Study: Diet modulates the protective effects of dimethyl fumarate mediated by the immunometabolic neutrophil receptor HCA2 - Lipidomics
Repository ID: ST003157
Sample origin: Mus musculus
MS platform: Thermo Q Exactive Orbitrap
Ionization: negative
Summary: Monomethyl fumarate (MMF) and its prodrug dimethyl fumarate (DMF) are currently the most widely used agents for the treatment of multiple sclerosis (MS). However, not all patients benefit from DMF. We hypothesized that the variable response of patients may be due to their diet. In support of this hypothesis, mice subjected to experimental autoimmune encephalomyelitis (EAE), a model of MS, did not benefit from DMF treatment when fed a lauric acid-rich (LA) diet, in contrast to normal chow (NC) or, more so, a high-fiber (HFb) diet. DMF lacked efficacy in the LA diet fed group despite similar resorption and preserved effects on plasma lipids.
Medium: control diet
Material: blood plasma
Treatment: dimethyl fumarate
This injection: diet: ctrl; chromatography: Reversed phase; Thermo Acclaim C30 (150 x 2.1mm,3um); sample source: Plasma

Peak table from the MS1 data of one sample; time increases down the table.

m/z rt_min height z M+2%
568.842 22.11 4.6e4 - -
687.893 22.11 4.4e4 - -
644.904 22.11 3.8e4 - -
646.942 22.11 3.8e4 - -
595.861 22.11 3.8e4 - -
834.850 22.16 8.0e4 - -
973.054 22.16 5.6e4 - -
772.807 22.16 5.1e4 - -
970.828 22.16 5.1e4 - -
840.794 22.16 4.4e4 - -
988.792 22.16 4.1e4 - -
908.782 22.16 4.1e4 - -
1013.817 22.21 4.4e4 1 -
1041.042 22.21 4.0e4 - -
496.950 22.21 3.6e4 - -
758.870 22.25 5.8e4 - -
712.892 22.25 5.4e4 - -
840.874 22.25 3.8e4 - -
850.822 22.30 2.0e5 - -
918.809 22.30 1.7e5 1 33
605.890 22.30 1.3e5 1 -
728.862 22.30 1.3e5 1 36
986.797 22.30 1.2e5 1 -
864.838 22.30 1.2e5 1 36
932.826 22.30 1.2e5 1 36
796.849 22.30 1.2e5 1 41
1000.813 22.30 9.7e4 1 38
648.856 22.30 9.6e4 - -
741.866 22.30 9.5e4 1 -
784.832 22.30 9.0e4 - -
809.853 22.30 8.6e4 1 -
1054.783 22.30 8.5e4 - -
877.841 22.30 8.0e4 1 -
766.862 22.30 8.0e4 1 -
902.840 22.30 7.7e4 - -
632.926 22.30 7.7e4 - -
633.115 22.30 7.7e4 - -
905.066 22.30 7.2e4 - -
837.078 22.30 7.0e4 1 -
945.828 22.30 7.0e4 1 -
769.090 22.30 6.7e4 - -
848.867 22.30 6.6e4 - -
861.857 22.30 6.5e4 - -
1068.798 22.30 5.9e4 - -
768.901 22.30 5.8e4 1 -
929.845 22.30 5.6e4 - -
782.916 22.30 5.4e4 - -
850.904 22.30 5.3e4 - -
442.895 22.30 5.3e4 - -
636.831 22.30 5.1e4 - -
916.856 22.30 5.0e4 - -
836.890 22.30 4.6e4 - -
755.881 22.30 4.4e4 - -
892.810 22.30 4.3e4 - -
772.886 22.30 4.3e4 - -
918.892 22.30 4.2e4 - -
984.844 22.30 4.1e4 - -
959.847 22.30 4.1e4 - -
594.884 22.30 4.1e4 - -
904.879 22.30 3.9e4 - -
824.822 22.30 3.9e4 - -
891.858 22.30 3.8e4 - -
1038.818 22.30 3.8e4 - -
1027.836 22.30 3.7e4 - -
894.846 22.30 3.7e4 - -
852.819 22.34 6.9e4 - -
648.367 22.34 6.6e4 1 36
732.461 22.34 5.7e4 1 -
875.872 22.34 4.7e4 - -
438.099 22.34 3.9e4 - -
1056.779 22.34 3.8e4 1 49
844.587 22.34 3.8e4 1 -
972.868 22.34 3.7e4 1 -
551.918 22.34 3.6e4 - -
823.870 22.39 4.3e4 - -
311.202 22.48 5.2e4 - -
459.328 22.67 6.3e4 - -
676.399 22.97 9.9e4 - -
704.430 22.97 7.0e4 - -
826.858 23.18 5.0e4 - -
690.884 23.60 4.5e4 - -
732.461 23.68 8.3e4 - -
1136.787 23.93 5.2e4 - -
998.821 23.99 3.8e4 1 -
964.827 24.09 3.6e4 - -
867.858 24.35 3.7e4 - -
1190.756 24.42 4.2e4 - -
1136.926 24.71 5.2e4 - -
1221.019 24.71 5.1e4 1 -
1164.958 24.71 4.7e4 - -
1249.049 24.71 4.3e4 - -
1081.803 24.71 3.7e4 - -
428.070 24.78 7.5e4 - -
668.366 24.78 5.6e4 - -
1192.989 24.78 4.8e4 - -
1165.958 24.78 4.4e4 - -
1210.993 24.94 3.9e4 1 -
901.853 25.10 4.1e4 - -
1126.897 25.17 3.8e4 - -
969.840 25.23 3.8e4 - -
